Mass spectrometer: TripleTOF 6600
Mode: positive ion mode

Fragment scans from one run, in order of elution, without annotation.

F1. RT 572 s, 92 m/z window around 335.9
mz,height
246.858,142
258.859,152
281.048,999
282.048,245
283.043,139
297.080,677
298.079,164
299.059,242
301.138,560
313.903,184

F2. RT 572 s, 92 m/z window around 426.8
mz,height
318.789,264
363.788,329
371.792,435
385.811,256
404.785,287
408.780,283
429.092,315
441.799,640
445.795,520
449.787,999

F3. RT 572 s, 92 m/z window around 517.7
mz,height
371.793,293
441.800,999
442.805,405
443.797,288
445.796,986
446.794,252
447.794,182
449.790,475
459.816,201
482.827,158

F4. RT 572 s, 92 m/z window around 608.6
mz,height
104.051,320
110.068,203
650.295,999
650.615,413
650.641,377
650.965,398
899.412,219
899.929,195
910.898,309
918.400,248

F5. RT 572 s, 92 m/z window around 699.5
mz,height
355.069,807
455.177,841
547.647,791
566.640,805
587.659,929
612.626,893
613.689,810
671.234,818
736.255,856
873.307,999

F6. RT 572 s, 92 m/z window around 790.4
mz,height
120.077,918
300.117,798
613.144,855
626.615,897
637.500,775
638.677,808
664.578,792
669.624,795
677.674,999
715.597,924

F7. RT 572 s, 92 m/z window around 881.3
mz,height
647.689,686
649.633,638
656.651,739
697.478,660
728.499,727
740.617,628
746.518,999
785.611,755
906.454,666
1032.536,835

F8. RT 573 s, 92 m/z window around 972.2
mz,height
345.104,322
458.185,361
768.843,327
777.347,564
966.957,999
967.454,604
967.953,534
974.927,459
975.419,717
977.946,319

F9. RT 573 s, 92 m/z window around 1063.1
mz,height
773.476,694
787.430,646
866.444,650
867.433,565
868.465,622
885.658,857
937.377,999
959.397,624
969.336,658
1185.401,595

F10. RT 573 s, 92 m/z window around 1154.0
mz,height
842.509,815
851.363,751
921.394,639
931.299,999
949.270,648
976.711,877
986.470,661
1060.463,838
1181.603,723
1182.599,724

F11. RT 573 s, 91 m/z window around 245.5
mz,height
149.021,286
182.959,554
214.912,319
223.061,612
223.985,403
246.861,540
269.955,999
271.953,849
279.155,286
281.048,276

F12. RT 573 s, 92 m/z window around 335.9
mz,height
246.860,152
272.874,127
281.049,999
282.049,276
283.046,186
297.081,659
298.079,195
299.065,254
301.138,528
313.904,162

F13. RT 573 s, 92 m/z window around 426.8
mz,height
318.792,553
371.793,788
372.796,681
393.296,486
400.798,579
432.882,525
441.801,825
445.792,999
449.786,999
467.796,649

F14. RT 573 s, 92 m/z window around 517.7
mz,height
371.793,233
439.803,123
441.798,999
442.800,299
443.797,292
445.792,795
446.797,217
447.791,147
449.786,379
459.814,152

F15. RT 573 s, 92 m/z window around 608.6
mz,height
104.050,389
110.069,380
644.965,373
650.287,907
650.621,999
650.962,385
777.850,364
899.914,391
918.388,517
918.884,334

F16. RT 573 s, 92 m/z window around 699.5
mz,height
120.079,508
542.718,772
575.571,540
583.787,544
591.691,500
593.767,581
621.616,529
629.571,565
657.950,527
677.326,999

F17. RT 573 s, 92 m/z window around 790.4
mz,height
120.080,928
177.101,999
556.652,826
620.710,841
621.530,967
656.560,834
690.553,920
691.542,954
697.574,925
704.571,863

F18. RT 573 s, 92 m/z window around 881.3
mz,height
625.565,562
694.557,434
695.507,593
707.577,438
715.576,721
741.541,490
745.541,450
749.592,451
776.355,793
878.427,999

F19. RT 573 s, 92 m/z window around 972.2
mz,height
458.188,413
966.946,939
967.454,999
967.951,786
974.926,703
975.443,788
975.929,474
978.438,406
995.465,539
1096.505,430

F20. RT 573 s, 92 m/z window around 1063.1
mz,height
773.594,606
779.520,609
810.732,690
852.344,637
861.501,640
867.455,999
876.328,645
954.383,936
978.659,682
1027.491,621

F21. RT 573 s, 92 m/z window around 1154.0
mz,height
855.368,999
872.567,623
918.388,639
936.397,645
956.345,559
962.371,623
980.330,629
993.375,570
1023.455,579
1031.414,774

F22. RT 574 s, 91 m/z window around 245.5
mz,height
149.021,312
182.960,497
214.914,261
223.061,559
223.986,378
246.859,499
269.955,999
271.953,869
279.156,325
281.049,250

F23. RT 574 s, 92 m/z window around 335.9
mz,height
246.859,115
258.861,125
281.047,999
282.047,301
283.048,145
297.081,612
298.080,160
299.063,245
301.140,458
313.901,173

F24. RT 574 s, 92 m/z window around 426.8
mz,height
363.789,355
371.794,424
404.787,324
413.802,291
417.803,286
421.325,279
432.879,279
441.798,600
445.789,402
449.783,999

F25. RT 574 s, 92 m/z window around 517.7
mz,height
371.789,230
441.799,999
442.798,394
443.799,266
445.794,956
446.790,252
447.797,145
449.785,351
459.812,149
482.827,151

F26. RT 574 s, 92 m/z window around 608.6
mz,height
104.051,473
345.103,551
650.287,999
650.615,696
650.961,514
768.840,389
825.389,501
834.372,415
891.393,378
918.883,664

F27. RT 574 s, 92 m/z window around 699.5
mz,height
514.188,703
562.708,907
599.590,658
599.656,658
599.728,860
641.604,680
647.617,999
666.220,853
677.819,672
744.422,733

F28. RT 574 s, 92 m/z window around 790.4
mz,height
120.084,494
546.190,520
621.661,500
628.691,521
644.630,452
670.571,999
680.501,464
734.698,623
1006.530,471
1120.432,497

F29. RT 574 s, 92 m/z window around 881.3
mz,height
644.594,698
673.492,999
687.696,865
702.498,875
724.060,814
725.569,889
759.577,758
775.679,766
814.468,785
887.795,738

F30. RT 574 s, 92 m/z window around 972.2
mz,height
120.078,701
136.073,999
345.098,633
777.350,713
890.911,569
966.947,908
967.434,865
974.925,812
975.427,868
978.436,652

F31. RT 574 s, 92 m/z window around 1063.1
mz,height
120.083,677
819.518,693
846.417,775
868.328,999
891.512,651
911.357,731
916.352,806
946.467,819
969.421,942
1191.674,752

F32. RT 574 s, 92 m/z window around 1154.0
mz,height
929.377,430
939.480,405
957.479,654
970.329,384
975.456,495
992.487,555
1005.443,503
1009.400,448
1095.447,758
1180.558,999

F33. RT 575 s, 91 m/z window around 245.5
mz,height
149.020,313
182.960,420
214.913,252
223.061,436
223.985,310
230.887,242
246.861,471
269.955,999
271.954,817
279.155,312

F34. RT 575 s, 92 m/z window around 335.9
mz,height
272.876,136
281.048,999
282.049,234
283.047,167
297.080,748
298.080,231
299.068,303
301.139,508
313.903,156
371.098,123

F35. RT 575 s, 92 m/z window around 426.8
mz,height
363.787,615
371.798,644
373.788,539
404.790,739
441.797,999
445.793,789
447.797,599
449.783,738
449.809,620
453.787,568

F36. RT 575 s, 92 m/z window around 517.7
mz,height
371.792,257
441.798,999
442.796,377
443.799,292
445.795,721
446.792,260
447.795,190
449.784,318
459.810,226
482.829,136

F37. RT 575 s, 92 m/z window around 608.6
mz,height
104.048,611
355.069,612
441.796,795
484.715,581
497.756,544
519.693,586
566.637,999
626.854,678
650.302,570
650.620,794

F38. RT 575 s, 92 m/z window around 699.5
mz,height
552.725,989
578.717,834
592.609,964
596.680,847
600.587,971
600.765,789
616.611,799
633.674,841
677.304,999
677.812,999

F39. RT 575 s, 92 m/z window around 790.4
mz,height
120.079,562
136.078,510
233.162,559
604.617,636
647.654,999
651.632,592
689.573,656
714.578,906
810.404,610
814.319,509

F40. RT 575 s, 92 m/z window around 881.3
mz,height
623.635,841
684.586,746
711.657,691
713.616,900
724.573,732
732.654,772
734.392,843
734.510,702
770.454,719
879.452,999

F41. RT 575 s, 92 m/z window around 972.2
mz,height
120.080,899
136.073,765
300.125,766
742.518,720
851.323,829
861.951,699
975.444,702
978.440,910
1079.500,999
1080.484,891

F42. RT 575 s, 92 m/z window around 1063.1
mz,height
720.496,729
752.488,813
835.580,999
841.575,716
860.494,724
868.381,800
890.360,663
906.373,669
933.462,679
1096.527,654

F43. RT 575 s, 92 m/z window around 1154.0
mz,height
864.427,941
866.577,725
867.537,653
885.010,659
899.358,960
908.450,668
956.469,761
957.464,685
974.436,999
988.398,697

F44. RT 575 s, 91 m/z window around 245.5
mz,height
149.020,250
182.958,351
217.103,250
223.061,442
223.985,342
230.888,264
246.859,411
269.956,999
271.953,936
279.155,262

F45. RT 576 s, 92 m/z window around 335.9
mz,height
281.048,999
282.050,279
283.043,129
297.080,738
298.082,180
299.069,260
300.870,127
301.138,440
308.086,161
313.902,168

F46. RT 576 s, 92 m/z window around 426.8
mz,height
318.789,387
371.788,507
389.251,363
417.799,466
441.788,390
445.124,361
445.793,544
447.798,334
449.785,999
467.796,353

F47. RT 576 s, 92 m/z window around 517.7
mz,height
371.792,292
441.797,999
442.798,397
443.798,335
445.790,771
446.796,249
447.794,159
449.786,409
459.812,187
482.823,165

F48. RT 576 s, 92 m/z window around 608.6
mz,height
355.070,914
442.803,871
476.659,707
486.731,715
510.730,895
513.727,999
525.630,701
535.262,791
542.619,733
558.731,787

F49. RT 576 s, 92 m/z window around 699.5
mz,height
120.078,917
552.650,987
568.650,947
577.641,928
590.777,773
594.657,719
597.658,999
610.612,898
611.668,702
612.623,759

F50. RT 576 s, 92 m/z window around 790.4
mz,height
136.074,593
572.739,621
581.649,776
626.133,623
626.633,650
640.609,683
641.566,999
655.590,638
668.673,590
684.630,869

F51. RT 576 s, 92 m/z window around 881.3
mz,height
603.630,535
714.563,624
719.624,501
750.494,512
763.611,559
851.570,590
851.612,999
909.631,915
909.678,563
910.666,658

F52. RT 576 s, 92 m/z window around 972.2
mz,height
120.079,939
136.072,999
724.360,515
781.555,611
818.479,508
834.406,513
879.418,547
891.420,633
958.453,465
974.934,427

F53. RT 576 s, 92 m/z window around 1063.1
mz,height
550.174,530
651.540,519
685.680,533
824.513,974
867.421,999
930.435,966
936.514,934
962.418,561
978.441,990
1054.502,587

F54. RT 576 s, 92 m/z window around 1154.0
mz,height
783.585,706
787.458,708
802.367,858
860.402,999
974.478,945
979.342,789
980.485,711
997.470,797
1027.279,728
1048.589,735

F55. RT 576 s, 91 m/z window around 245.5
mz,height
149.021,330
182.960,370
217.105,272
223.061,501
223.989,358
230.888,280
246.860,499
269.955,999
271.954,868
279.157,280

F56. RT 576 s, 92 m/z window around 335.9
mz,height
272.878,112
281.048,999
282.052,296
283.047,146
297.080,647
298.079,176
299.065,208
301.139,529
308.086,146
313.903,233

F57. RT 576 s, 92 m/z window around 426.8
mz,height
318.790,582
359.796,512
367.798,635
371.791,857
404.792,522
408.788,500
441.802,999
445.790,594
446.797,495
449.797,977

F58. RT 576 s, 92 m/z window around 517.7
mz,height
371.789,144
441.796,999
442.801,413
443.797,282
445.792,763
446.794,318
449.785,443
459.810,170
463.805,154
486.818,147

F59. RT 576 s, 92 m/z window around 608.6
mz,height
355.070,999
457.723,490
480.728,519
498.744,672
513.634,487
536.639,647
537.690,498
552.707,539
556.735,727
569.682,581

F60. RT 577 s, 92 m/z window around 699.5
mz,height
552.676,721
553.607,833
556.123,835
567.600,787
570.640,733
598.579,808
600.700,723
614.693,760
684.528,864
914.411,999

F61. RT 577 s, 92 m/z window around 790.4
mz,height
586.621,705
610.693,720
631.538,863
638.592,999
639.663,842
644.573,687
653.604,745
660.623,856
666.628,672
674.661,702

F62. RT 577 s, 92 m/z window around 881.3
mz,height
638.701,890
697.543,664
701.598,999
706.640,668
708.605,837
779.602,702
795.516,745
813.585,645
1126.493,759
1152.488,683

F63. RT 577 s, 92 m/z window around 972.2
mz,height
120.078,955
136.073,999
662.813,568
732.545,597
765.374,610
818.451,728
818.559,486
930.422,466
1174.480,465
1184.580,467

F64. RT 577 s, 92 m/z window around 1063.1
mz,height
822.425,527
829.640,529
840.470,727
844.502,486
893.439,999
912.458,606
974.511,470
992.534,474
1016.386,480
1042.420,486

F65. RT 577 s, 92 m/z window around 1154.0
mz,height
795.829,836
854.391,721
874.857,766
929.339,903
936.455,680
956.307,687
959.410,688
969.404,999
1025.275,711
1181.539,848

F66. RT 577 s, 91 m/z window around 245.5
mz,height
149.019,277
182.957,497
214.914,258
223.060,522
223.986,340
246.859,306
269.955,999
271.952,871
279.155,335
281.049,302

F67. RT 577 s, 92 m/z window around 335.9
mz,height
258.859,110
281.049,999
282.048,307
283.045,119
297.079,627
298.079,181
299.069,256
300.877,119
301.140,418
313.901,151

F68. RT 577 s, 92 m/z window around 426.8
mz,height
318.789,629
371.787,759
389.243,683
413.806,643
421.326,777
430.889,705
441.797,693
445.794,999
447.798,612
449.792,989

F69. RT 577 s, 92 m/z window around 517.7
mz,height
371.791,275
404.788,142
441.797,999
442.797,319
443.796,276
445.792,764
446.791,280
447.789,126
449.787,375
459.806,142

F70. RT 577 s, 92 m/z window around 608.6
mz,height
355.064,999
452.720,559
464.814,378
489.620,387
520.695,428
533.637,520
543.806,467
555.715,398
561.745,385
595.666,381

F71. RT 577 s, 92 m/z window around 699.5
mz,height
120.082,662
526.163,575
558.652,592
572.612,599
579.621,581
591.631,609
607.642,574
615.669,999
634.750,586
655.307,619

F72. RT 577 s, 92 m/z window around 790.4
mz,height
628.551,712
657.587,927
664.606,732
665.577,999
667.607,834
676.597,839
681.517,741
710.575,895
714.333,828
817.387,812

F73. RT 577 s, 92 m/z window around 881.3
mz,height
683.408,447
706.536,999
707.649,704
728.581,507
731.421,439
738.624,464
766.502,520
839.445,495
922.016,882
1089.457,423

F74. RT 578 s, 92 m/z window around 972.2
mz,height
120.079,635
136.074,953
708.553,645
769.865,645
810.556,718
898.431,581
975.402,605
975.960,727
1016.398,649
1180.516,999

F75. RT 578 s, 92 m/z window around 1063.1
mz,height
711.299,843
711.446,843
728.520,854
778.516,882
779.356,883
796.401,992
808.494,999
867.474,931
868.472,828
984.529,992

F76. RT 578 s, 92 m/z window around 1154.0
mz,height
849.431,814
857.467,999
861.442,910
914.373,938
946.428,859
958.441,864
979.613,874
1010.476,887
1053.494,805
1072.492,813

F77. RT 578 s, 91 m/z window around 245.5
mz,height
149.021,378
182.958,474
217.104,314
223.061,537
223.986,432
230.886,298
246.860,533
269.954,999
271.952,979
279.156,389

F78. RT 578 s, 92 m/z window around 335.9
mz,height
281.048,999
282.048,260
283.045,199
297.078,699
298.081,211
299.070,263
301.139,559
308.088,135
313.904,189
371.098,118

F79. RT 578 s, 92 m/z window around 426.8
mz,height
318.789,524
363.791,596
371.799,505
393.295,594
399.347,488
400.789,672
404.786,711
441.797,874
445.793,633
449.786,999

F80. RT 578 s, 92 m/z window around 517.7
mz,height
371.790,259
439.804,158
441.797,999
442.799,416
443.795,299
445.792,982
446.792,292
447.792,202
449.786,459
482.824,208

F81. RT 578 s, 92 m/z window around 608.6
mz,height
355.061,815
441.798,846
478.687,925
497.699,737
511.657,723
525.715,852
531.685,999
545.647,723
587.220,900
589.636,777

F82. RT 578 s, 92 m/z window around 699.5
mz,height
493.195,742
512.724,703
541.749,750
571.607,714
571.777,799
599.654,760
605.627,999
630.544,899
643.664,788
656.615,765

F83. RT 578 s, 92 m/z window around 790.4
mz,height
441.807,702
594.674,598
615.679,719
621.671,778
622.647,612
639.663,817
676.568,696
695.653,999
857.391,783
903.353,603

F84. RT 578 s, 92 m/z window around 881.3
mz,height
617.622,800
639.491,679
707.560,999
735.536,800
736.508,801
739.447,912
776.515,673
803.502,684
915.393,812
1093.516,710

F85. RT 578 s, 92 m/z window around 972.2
mz,height
120.078,618
136.073,999
177.094,552
758.405,960
777.844,593
807.463,822
845.499,594
878.454,605
886.412,557
930.463,623

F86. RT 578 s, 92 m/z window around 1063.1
mz,height
745.530,622
804.635,676
823.408,773
874.370,674
883.423,739
896.434,682
903.421,779
908.402,999
911.416,625
942.345,572

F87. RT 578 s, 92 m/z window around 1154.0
mz,height
867.537,921
883.427,492
907.564,443
926.464,504
931.407,730
937.437,507
954.416,511
963.525,999
980.421,461
1022.226,529

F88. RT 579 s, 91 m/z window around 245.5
mz,height
141.955,267
149.021,378
182.959,423
214.914,308
223.061,572
223.987,348
246.860,395
269.956,999
271.952,913
279.155,317

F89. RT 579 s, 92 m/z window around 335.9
mz,height
246.859,133
272.874,142
281.048,999
282.047,281
283.045,162
297.079,672
298.082,182
299.069,285
301.138,466
313.900,170

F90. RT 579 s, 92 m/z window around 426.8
mz,height
318.787,357
371.793,692
389.248,423
404.784,356
413.805,438
421.322,446
441.798,574
442.800,426
445.789,500
449.786,999

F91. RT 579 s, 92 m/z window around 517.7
mz,height
371.791,290
439.806,137
441.798,999
442.799,362
443.794,304
445.791,761
446.795,178
449.786,343
459.808,154
463.798,126

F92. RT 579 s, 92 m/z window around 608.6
mz,height
441.795,856
451.724,764
511.684,720
512.758,703
517.138,706
525.693,712
532.694,999
587.226,910
590.735,695
591.758,815

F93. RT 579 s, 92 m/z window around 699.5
mz,height
516.616,645
547.719,639
577.734,709
579.586,999
595.591,746
604.603,644
614.669,704
627.577,711
640.633,995
711.349,845

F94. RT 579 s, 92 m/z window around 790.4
mz,height
580.760,477
640.548,439
643.617,460
654.681,633
663.667,999
667.553,512
675.520,429
692.519,651
701.606,437
773.666,574

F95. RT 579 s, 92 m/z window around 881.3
mz,height
625.603,556
634.573,492
658.555,501
685.594,512
707.517,496
716.483,999
722.601,573
746.581,534
779.529,496
855.432,494

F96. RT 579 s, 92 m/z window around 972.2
mz,height
712.304,777
777.842,602
786.382,606
789.399,580
849.404,821
878.507,613
956.417,872
967.931,760
975.960,646
978.429,999

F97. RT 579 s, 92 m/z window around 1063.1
mz,height
805.518,547
818.572,919
837.445,620
840.486,497
877.500,508
887.596,510
896.480,705
905.562,999
949.323,528
979.346,603

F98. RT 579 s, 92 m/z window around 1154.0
mz,height
794.536,724
821.443,900
869.437,758
908.447,860
917.328,779
918.494,779
950.455,792
997.391,812
1011.447,999
1150.529,726

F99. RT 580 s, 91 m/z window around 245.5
mz,height
149.020,332
182.959,434
217.104,274
223.061,536
223.985,318
246.859,424
269.955,999
271.955,805
279.157,401
281.049,263

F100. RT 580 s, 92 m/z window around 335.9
mz,height
246.860,126
277.858,117
281.047,999
282.047,345
283.045,192
297.081,746
298.082,195
299.067,275
301.139,499
313.903,202
